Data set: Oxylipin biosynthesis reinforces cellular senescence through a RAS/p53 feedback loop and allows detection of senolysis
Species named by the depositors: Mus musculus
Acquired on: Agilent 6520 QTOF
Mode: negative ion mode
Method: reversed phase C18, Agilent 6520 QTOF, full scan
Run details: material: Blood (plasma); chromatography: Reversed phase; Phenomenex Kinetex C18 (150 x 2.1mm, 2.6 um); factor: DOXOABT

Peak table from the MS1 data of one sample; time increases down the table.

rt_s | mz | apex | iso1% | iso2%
1720 | 947.760 | 1.8e3 | - | -
1720 | 1073.805 | 1.7e3 | - | -
1720 | 527.405 | 1.5e3 | - | -
1720 | 167.139 | 1.3e3 | - | -
1721 | 719.621 | 2.9e3 | - | -
1721 | 579.516 | 2.9e3 | - | -
1721 | 174.968 | 1.9e3 | - | -
1721 | 800.662 | 1.8e3 | - | -
1722 | 665.582 | 3.3e3 | - | -
1722 | 709.563 | 3.0e3 | - | -
1722 | 779.640 | 3.0e3 | - | -
1722 | 755.551 | 3.0e3 | - | -
1722 | 781.611 | 2.9e3 | - | -
1722 | 733.611 | 2.8e3 | - | -
1722 | 650.603 | 2.7e3 | - | -
1722 | 798.389 | 2.6e3 | - | -
1722 | 625.465 | 2.6e3 | - | -
1722 | 739.560 | 2.6e3 | - | -
1722 | 411.336 | 2.5e3 | - | -
1722 | 945.730 | 2.4e3 | - | -
1722 | 637.502 | 2.2e3 | - | -
1722 | 909.699 | 2.1e3 | - | -
1722 | 792.663 | 2.0e3 | - | -
1722 | 1075.815 | 2.0e3 | - | -
1722 | 720.613 | 1.9e3 | - | -
1722 | 1020.774 | 1.6e3 | - | -
1722 | 1129.828 | 1.3e3 | - | -
1723 | 875.730 | 2.4e3 | - | -
1723 | 847.704 | 2.2e3 | - | -
1723 | 421.314 | 2.0e3 | - | -
1723 | 509.427 | 2.0e3 | - | -
1723 | 1019.798 | 2.0e3 | - | -
1723 | 529.448 | 1.7e3 | - | -
1723 | 704.610 | 1.3e3 | - | -
1724 | 763.655 | 2.7e3 | - | -
1724 | 591.532 | 2.6e3 | - | -
1724 | 919.745 | 1.9e3 | - | -
1724 | 81.035 | 1.9e3 | - | -
1724 | 655.438 | 1.8e3 | - | -
1724 | 338.313 | 1.7e3 | - | -
